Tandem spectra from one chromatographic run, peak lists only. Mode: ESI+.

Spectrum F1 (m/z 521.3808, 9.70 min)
93.0692:9  111.0805:9  118.0867:9  163.1495:9  211.0910:15  263.1204:10
314.2629:10  321.2006:10  501.4286:9  521.3784:100

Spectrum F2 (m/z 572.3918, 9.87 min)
177.0891:37  248.1284:84  260.1652:47  266.1401:35  288.1195:42  331.2422:31
460.2667:30  512.3799:41  570.4289:29  572.3914:100

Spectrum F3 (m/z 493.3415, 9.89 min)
109.0969:5  122.0704:4  197.0701:38  211.0835:13  212.0938:100  213.0975:22
215.0914:4  361.2024:5  431.3018:5  491.4086:4

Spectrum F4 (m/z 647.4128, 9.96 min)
235.1324:16  252.2702:20  263.1284:33  264.2679:100  264.3082:15  282.2782:34
334.2084:15  587.3840:20  645.4778:34  647.4189:47

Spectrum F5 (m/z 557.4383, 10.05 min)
87.0443:14  120.0803:11  209.1253:8  233.0337:9  251.1646:8  265.2771:8
336.1354:8  445.2487:8  554.5592:8  557.4388:100

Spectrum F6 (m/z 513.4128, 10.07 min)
195.0073:6  274.1483:5  283.2731:8  289.0986:5  401.2314:5  457.2859:6
479.2495:5  499.0722:5  505.8405:5  513.4125:100

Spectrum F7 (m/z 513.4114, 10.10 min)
134.0619:3  155.0216:3  243.1239:3  256.2651:5  279.7887:3  282.3114:3
285.2112:3  344.8892:4  448.9512:3  513.4125:100

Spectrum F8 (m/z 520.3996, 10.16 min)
95.1052:13  190.1212:20  191.1044:49  192.1089:15  232.1311:33  250.1431:100
251.1490:41  278.1432:15  296.1472:29  520.4005:52

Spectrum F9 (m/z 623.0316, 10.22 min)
115.0883:17  252.2717:19  264.2674:100  265.2690:29  282.2801:20  283.2824:13
393.9739:12  540.0059:20  558.0104:18  623.0329:61

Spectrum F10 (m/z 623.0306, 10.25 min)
264.2668:100  265.2723:21  274.9357:15  282.2805:28  477.9862:18  540.0079:30
541.0038:13  558.0155:15  620.4462:12  623.0298:40

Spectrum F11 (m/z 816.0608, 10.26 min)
115.0744:22  184.0721:100  186.1248:54  215.1423:24  575.4913:22  634.6073:28
635.6106:25  796.6627:46  797.6622:19  816.0518:36

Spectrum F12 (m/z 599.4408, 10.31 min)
189.0546:27  225.0709:48  262.1087:26  264.1227:64  265.1264:29  269.1639:84
361.2180:31  488.2966:33  490.3151:100  599.4370:69

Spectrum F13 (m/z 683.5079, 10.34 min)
97.0615:21  234.1514:24  244.1310:29  264.2640:24  308.1521:100  519.3624:22
521.3806:22  645.3705:46  646.3652:22  666.9913:22

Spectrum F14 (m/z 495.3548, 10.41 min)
197.0704:15  201.1341:9  210.0779:9  212.0949:100  213.1011:23  223.0859:8
242.2819:9  253.0396:20  408.3265:9  455.3256:17

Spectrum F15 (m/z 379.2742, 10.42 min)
79.8733:12  169.0766:11  183.0554:14  195.0979:12  206.0844:16  211.0906:17
212.0863:14  341.3547:11  361.2590:33  379.2741:100

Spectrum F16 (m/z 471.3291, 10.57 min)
120.0825:13  151.0749:14  184.8827:23  202.0853:12  251.0418:13  251.0859:13
300.1706:15  332.2189:13  390.3801:13  471.3279:100

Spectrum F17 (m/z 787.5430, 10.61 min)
99.1229:14  184.0741:100  270.1717:19  549.4773:15  617.5146:16  647.4952:22
727.5268:30  784.5759:14  785.5176:15  787.5422:53

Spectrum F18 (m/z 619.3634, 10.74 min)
264.2691:98  362.3071:31  415.9631:39  416.0222:30  455.9940:34  475.9990:50
540.0081:100  559.5309:30  617.5127:26  619.3641:69

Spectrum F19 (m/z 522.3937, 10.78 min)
85.0754:13  121.0646:11  132.1036:9  149.0270:13  179.2022:10  212.9051:9
260.1647:100  261.1680:16  264.2736:15  520.4117:11

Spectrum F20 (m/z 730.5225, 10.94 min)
184.0730:69  237.0728:17  257.1031:18  279.0894:19  428.2378:17  589.5186:19
618.4148:14  666.5233:14  728.5058:24  730.5232:100

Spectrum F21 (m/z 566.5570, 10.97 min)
264.2685:100  265.2691:21  281.2968:19  282.2782:56  283.2823:17  299.3075:16
300.3041:10  309.3244:22  310.3105:41  311.3131:11

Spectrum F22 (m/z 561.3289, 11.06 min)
97.0754:15  168.0792:14  245.1526:15  269.2438:14  282.2813:21  309.3318:17
310.3147:24  559.3884:41  559.5169:100  561.3233:57

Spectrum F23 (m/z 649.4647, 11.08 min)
211.0614:12  252.2670:20  264.2681:100  265.2738:24  282.2780:24  283.2777:13
535.3256:18  537.3458:15  647.4458:43  649.4601:56

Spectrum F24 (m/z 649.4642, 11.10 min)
213.0794:16  252.2678:14  262.2525:21  264.2687:86  265.2712:20  282.2793:22
537.3359:13  647.4417:46  647.5065:22  649.4645:100

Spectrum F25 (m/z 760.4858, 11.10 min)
139.0325:16  177.1235:35  184.0718:91  313.1678:15  316.2224:17  356.0680:16
411.2756:16  756.9843:33  757.5472:17  760.4859:100

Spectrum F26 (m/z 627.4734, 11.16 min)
115.0869:100  123.0456:66  195.0603:61  279.2308:60  283.2891:59  319.2232:75
375.2494:72  486.4178:70  549.4150:60  625.5405:87

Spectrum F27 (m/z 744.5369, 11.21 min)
251.0902:12  269.1028:8  306.1285:7  308.1476:14  309.1544:12  605.5559:8
684.5104:12  685.5203:7  742.5207:15  744.5352:100

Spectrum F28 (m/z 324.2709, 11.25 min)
84.1155:9  99.0136:17  100.0226:10  112.0239:8  113.0312:10  186.0630:9
186.2257:8  193.0498:10  197.1089:8  324.2700:100

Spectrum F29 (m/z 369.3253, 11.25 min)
100.9900:9  120.0846:11  158.0838:14  159.0497:9  159.0914:14  175.0882:10
187.1138:9  312.3279:10  341.7808:10  369.3275:100

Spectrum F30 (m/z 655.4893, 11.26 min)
117.0865:6  222.1475:6  234.8760:7  317.9809:6  318.1547:7  319.2155:7
538.5378:7  544.3672:7  546.3776:7  655.4910:100

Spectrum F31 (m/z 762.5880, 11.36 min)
87.0468:13  115.1119:13  157.1054:14  184.0736:96  186.0767:25  345.1815:15
413.2177:16  650.4627:13  760.4837:100  762.5925:28

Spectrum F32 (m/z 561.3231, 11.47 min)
262.2575:10  262.2928:14  469.5476:9  497.4312:11  515.3199:30  542.4993:9
559.2906:10  559.3805:26  559.5195:30  561.3242:100

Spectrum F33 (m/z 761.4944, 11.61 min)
54.9337:47  104.1060:43  167.9859:42  184.0731:100  185.9924:44  266.2575:42
276.8375:45  299.0826:52  539.2903:45  761.4950:90

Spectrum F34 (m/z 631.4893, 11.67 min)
193.0497:17  240.2377:16  249.1052:16  263.2300:16  265.2722:17  313.2794:18
319.2208:16  375.2587:16  585.3890:17  631.4924:100

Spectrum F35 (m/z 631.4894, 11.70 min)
115.0758:12  251.2372:14  264.2685:11  313.2799:16  319.2260:19  375.2438:12
531.3663:16  629.3538:15  629.4727:16  631.4926:100

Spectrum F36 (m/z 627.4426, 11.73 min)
117.0912:100  186.1202:45  189.0442:36  339.2907:51  351.2951:45  353.3473:40
355.0757:39  369.3115:47  372.2160:39  625.5447:96

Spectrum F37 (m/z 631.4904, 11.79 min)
317.2228:16  319.2222:46  375.2450:13  474.3132:32  530.3722:30  576.4979:11
585.4027:9  586.4384:17  587.4428:14  631.4893:100

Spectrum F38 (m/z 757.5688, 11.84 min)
151.0430:17  167.9898:18  184.0712:96  264.2728:18  355.0636:20  356.0733:18
359.0301:20  645.4395:21  754.4819:18  757.5732:100

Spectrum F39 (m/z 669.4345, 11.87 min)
157.1210:19  266.2830:26  337.2604:20  347.2519:21  377.2556:18  389.3510:19
411.4003:18  630.2950:18  667.3572:21  669.4336:100

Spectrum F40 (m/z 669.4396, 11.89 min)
147.9150:16  160.1217:20  184.9093:20  198.9548:22  264.2636:37  281.1667:19
313.9244:16  447.2845:17  667.0885:16  669.4402:100

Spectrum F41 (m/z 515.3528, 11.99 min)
80.9482:10  283.2603:10  467.7874:14  469.3149:12  470.3232:13  471.4836:9
479.5417:11  499.8236:12  512.4986:13  515.3544:100

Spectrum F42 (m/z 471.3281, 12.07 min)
159.0122:11  277.0627:12  287.1858:10  292.0877:15  368.3752:12  370.9933:10
399.1999:11  429.2795:17  468.4541:12  471.3271:100

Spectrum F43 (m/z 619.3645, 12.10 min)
225.2225:20  248.2400:19  262.2505:17  264.2614:18  282.2805:29  381.2511:18
500.5831:18  540.0178:50  573.3658:27  619.3640:100

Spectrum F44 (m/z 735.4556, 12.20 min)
120.9664:52  164.0087:100  184.0676:19  575.4974:52  597.4828:42  664.4904:19
695.4634:37  696.4701:28  733.4902:24  735.4520:48

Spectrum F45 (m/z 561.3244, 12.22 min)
95.0861:17  113.0651:17  156.1377:16  457.2837:17  515.3131:21  558.4862:19
559.3048:18  559.3789:100  559.5163:82  561.3234:64

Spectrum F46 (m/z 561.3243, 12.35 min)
97.0988:15  205.0945:15  515.3118:18  516.3187:20  519.7498:16  558.5621:21
559.3795:94  559.4307:15  559.5186:85  561.3246:100

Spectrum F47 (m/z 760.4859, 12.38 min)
117.1103:20  184.0747:33  273.2147:17  413.1907:18  415.5118:17  645.5363:17
757.5085:18  757.5667:59  758.5701:50  760.4892:100

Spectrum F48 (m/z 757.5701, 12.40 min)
77.0754:19  146.9817:26  184.0732:37  208.8899:17  282.2853:15  497.2363:17
515.3336:16  691.5139:19  755.5046:18  757.5726:100

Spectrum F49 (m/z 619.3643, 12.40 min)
111.0409:19  174.9491:18  226.9505:18  264.2755:25  265.2727:16  282.2706:16
540.0008:23  558.0363:18  573.3671:24  619.3654:100

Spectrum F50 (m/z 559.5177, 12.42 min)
87.0468:13  120.9970:15  236.0936:13  240.1549:19  311.3033:13  458.2916:14
474.2934:18  557.4322:14  557.4824:18  559.5171:100

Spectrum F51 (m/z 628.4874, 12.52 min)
87.0467:12  116.0714:12  209.0765:13  265.2725:14  313.2683:12  353.2856:11
380.9837:11  560.4980:100  561.5059:44  562.5010:29

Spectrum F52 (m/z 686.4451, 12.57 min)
111.1203:15  205.1058:13  223.0648:13  239.0529:13  249.1679:14  549.4844:21
560.3855:14  560.5009:100  561.5032:44  686.4426:13

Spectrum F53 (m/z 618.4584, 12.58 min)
86.1033:12  283.2876:14  540.0081:17  560.5005:100  560.6063:15  561.5030:39
562.5110:12  615.5122:14  615.5787:17  616.5853:26

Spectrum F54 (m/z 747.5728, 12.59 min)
294.1326:11  380.7467:15  506.2206:16  529.0037:11  561.5165:13  605.5471:24
633.4304:11  635.4565:15  709.1653:14  747.5709:100

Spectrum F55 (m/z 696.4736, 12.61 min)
99.0773:10  109.0700:10  261.1668:9  364.2050:12  560.5001:100  561.5037:16
591.3900:9  675.4377:10  693.4242:11  694.6260:12

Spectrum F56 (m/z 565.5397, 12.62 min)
96.0790:8  211.2058:7  252.2660:23  264.2677:100  265.2706:22  266.2747:16
268.2983:7  282.2803:19  562.5017:13  563.3901:8

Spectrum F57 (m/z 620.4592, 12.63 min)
82.9459:18  147.1356:12  201.1117:12  240.2411:10  559.4035:10  560.4978:100
561.4977:39  562.5063:15  573.3665:13  618.5936:24

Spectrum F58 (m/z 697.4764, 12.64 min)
153.1171:12  200.1206:13  481.2628:12  554.3795:12  560.4991:100  561.5067:65
613.1968:11  639.5046:19  695.4458:12  695.6293:23

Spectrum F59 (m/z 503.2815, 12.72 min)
137.1359:13  145.1001:12  162.9997:14  194.1921:12  219.0573:17  291.2421:12
400.2446:11  446.2599:13  457.2770:30  503.2801:100

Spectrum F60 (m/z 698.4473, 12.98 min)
174.0509:73  203.1302:94  222.1339:83  229.1297:100  247.1173:86  273.2016:74
300.2878:74  663.4479:70  664.5767:74  696.4503:72

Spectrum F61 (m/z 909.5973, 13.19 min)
124.0873:54  162.0773:33  164.0116:26  242.2835:25  244.2911:23  247.1659:100
248.1724:21  575.5049:40  577.5132:35  578.5223:21

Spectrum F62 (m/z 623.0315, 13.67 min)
331.9514:18  393.9679:15  415.9749:13  455.9854:17  475.9967:14  477.9928:41
540.0072:57  541.0046:18  602.0048:13  623.0352:100

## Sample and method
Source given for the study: Homo sapiens
Instrument: maXis
Study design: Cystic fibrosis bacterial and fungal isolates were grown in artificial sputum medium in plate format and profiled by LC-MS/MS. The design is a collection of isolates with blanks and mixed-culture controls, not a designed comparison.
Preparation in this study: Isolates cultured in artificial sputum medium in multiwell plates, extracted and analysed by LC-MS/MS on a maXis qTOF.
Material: culture
Medium: artificial sputum medium
Dataset: CF Strains ASM Media
